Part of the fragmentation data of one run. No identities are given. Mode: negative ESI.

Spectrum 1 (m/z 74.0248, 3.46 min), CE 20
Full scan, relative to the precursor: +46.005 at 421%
above 50% of base peak: m/z 74.025
below 15%: m/z 65.281, 67.091

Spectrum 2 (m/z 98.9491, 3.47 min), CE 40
above 50% of base peak: m/z 98.949
below 15%: m/z 59.014

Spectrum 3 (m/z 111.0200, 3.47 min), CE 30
above 50% of base peak: m/z 111.020
below 15%: m/z 91.120

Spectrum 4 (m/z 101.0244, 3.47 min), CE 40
above 50% of base peak: m/z 80.194, 88.746, 96.107

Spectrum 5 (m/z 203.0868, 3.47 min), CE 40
above 50% of base peak: m/z 59.014
15-50%: m/z 201.071, 203.088
below 15%: m/z 60.017, 61.018, 84.905, 159.033

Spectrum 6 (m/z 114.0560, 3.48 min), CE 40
above 50% of base peak: m/z 114.056
below 15%: m/z 59.014, 61.964

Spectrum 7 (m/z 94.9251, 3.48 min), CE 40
above 50% of base peak: m/z 94.925
15-50%: m/z 76.970

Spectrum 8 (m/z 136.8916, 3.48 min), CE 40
above 50% of base peak: m/z 136.892
below 15%: m/z 99.926

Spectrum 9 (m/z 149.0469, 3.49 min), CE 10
above 50% of base peak: m/z 149.047
15-50%: m/z 61.989, 63.993

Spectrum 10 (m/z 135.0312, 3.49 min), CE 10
above 50% of base peak: m/z 108.031, 135.031

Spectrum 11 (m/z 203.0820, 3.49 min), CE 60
above 50% of base peak: m/z 59.014
15-50%: m/z 201.072
below 15%: m/z 61.018, 152.959

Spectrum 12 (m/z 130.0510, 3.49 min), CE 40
above 50% of base peak: m/z 61.988
15-50%: m/z 130.052

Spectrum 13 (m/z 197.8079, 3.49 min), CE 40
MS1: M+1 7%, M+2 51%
above 50% of base peak: m/z 162.839, 197.808
15-50%: m/z 160.842
below 15%: m/z 61.988

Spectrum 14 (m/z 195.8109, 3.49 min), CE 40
above 50% of base peak: m/z 160.842
15-50%: m/z 195.811
below 15%: m/z 61.988, 149.860, 158.847, 177.895, 178.904

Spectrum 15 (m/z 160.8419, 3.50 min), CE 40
above 50% of base peak: m/z 116.929, 160.842
15-50%: m/z 61.988
below 15%: m/z 66.010, 73.884, 77.046, 118.015, 142.925, 145.027

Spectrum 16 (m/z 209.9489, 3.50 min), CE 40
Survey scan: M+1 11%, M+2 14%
above 50% of base peak: m/z 61.988
15-50%: m/z 209.949
below 15%: m/z 201.072, 202.079, 203.087

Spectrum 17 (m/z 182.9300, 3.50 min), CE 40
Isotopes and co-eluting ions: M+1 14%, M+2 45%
above 50% of base peak: m/z 61.988
15-50%: m/z 182.930

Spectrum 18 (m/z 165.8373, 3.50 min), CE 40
above 50% of base peak: m/z 165.837
below 15%: m/z 78.944, 148.968

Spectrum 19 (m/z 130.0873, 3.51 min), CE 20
above 50% of base peak: m/z 130.087
15-50%: m/z 61.988

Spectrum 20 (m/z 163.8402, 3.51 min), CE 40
above 50% of base peak: m/z 163.840

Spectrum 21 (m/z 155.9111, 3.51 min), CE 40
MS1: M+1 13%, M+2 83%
above 50% of base peak: m/z 61.988, 155.911

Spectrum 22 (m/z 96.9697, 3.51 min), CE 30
above 50% of base peak: m/z 78.959, 96.970

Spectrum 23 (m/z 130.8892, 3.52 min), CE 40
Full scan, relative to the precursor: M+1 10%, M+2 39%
above 50% of base peak: m/z 130.889
below 15%: m/z 61.988

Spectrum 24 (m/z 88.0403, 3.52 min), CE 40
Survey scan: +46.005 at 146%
above 50% of base peak: m/z 88.040
below 15%: m/z 59.883, 83.745

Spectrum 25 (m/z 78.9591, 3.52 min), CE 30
above 50% of base peak: m/z 78.959
below 15%: m/z 72.740

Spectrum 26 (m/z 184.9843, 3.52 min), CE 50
above 50% of base peak: m/z 61.988
below 15%: m/z 63.993

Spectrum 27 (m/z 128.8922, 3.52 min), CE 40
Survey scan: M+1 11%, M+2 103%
above 50% of base peak: m/z 128.892
below 15%: m/z 128.860, 128.867, 128.918, 128.932

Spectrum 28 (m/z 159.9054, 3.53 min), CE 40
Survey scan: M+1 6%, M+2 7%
above 50% of base peak: m/z 61.988, 159.906
below 15%: m/z 63.993, 116.929, 133.028

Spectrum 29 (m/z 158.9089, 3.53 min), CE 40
above 50% of base peak: m/z 61.988, 158.909
below 15%: m/z 62.985, 114.921, 114.934, 114.950, 116.929, 144.900

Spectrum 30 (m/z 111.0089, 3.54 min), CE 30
above 50% of base peak: m/z 111.020
15-50%: m/z 110.926
below 15%: m/z 110.899, 111.030

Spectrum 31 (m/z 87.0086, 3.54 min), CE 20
above 50% of base peak: m/z 87.009
15-50%: m/z 50.679

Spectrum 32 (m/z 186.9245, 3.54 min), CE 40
above 50% of base peak: m/z 61.988
15-50%: m/z 186.924
below 15%: m/z 55.030, 59.014, 105.033

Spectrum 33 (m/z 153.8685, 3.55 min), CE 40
above 50% of base peak: m/z 153.869
below 15%: m/z 53.470, 75.919, 93.788, 102.267, 112.052, 135.669, 137.677

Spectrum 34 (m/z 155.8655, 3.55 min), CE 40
above 50% of base peak: m/z 155.866
below 15%: m/z 61.988, 84.067

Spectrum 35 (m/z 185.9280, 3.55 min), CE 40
above 50% of base peak: m/z 51.152, 51.894, 59.317, 75.921, 79.335, 128.680, 149.186, 149.327, 164.231

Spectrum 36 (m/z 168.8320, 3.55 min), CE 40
above 50% of base peak: m/z 92.273, 126.947, 128.052

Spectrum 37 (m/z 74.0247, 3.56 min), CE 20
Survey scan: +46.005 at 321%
above 50% of base peak: m/z 74.025

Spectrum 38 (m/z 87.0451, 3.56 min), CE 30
above 50% of base peak: m/z 87.045
15-50%: m/z 72.609, 72.965, 74.742

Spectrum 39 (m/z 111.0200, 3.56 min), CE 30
above 50% of base peak: m/z 111.020
below 15%: m/z 52.770

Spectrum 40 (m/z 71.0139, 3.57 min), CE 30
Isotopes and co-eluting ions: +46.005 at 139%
above 50% of base peak: m/z 71.014
15-50%: m/z 56.696

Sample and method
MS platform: Thermo Orbitrap Exploris 120
Method: QC scan range m/z 70-1050
Run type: pooled QC
Sample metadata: material: Colon; chromatography: HILIC; Atlantis Premier BEH Z-HILIC Column (2.1 × 100 mm, 1.7 μm)
Data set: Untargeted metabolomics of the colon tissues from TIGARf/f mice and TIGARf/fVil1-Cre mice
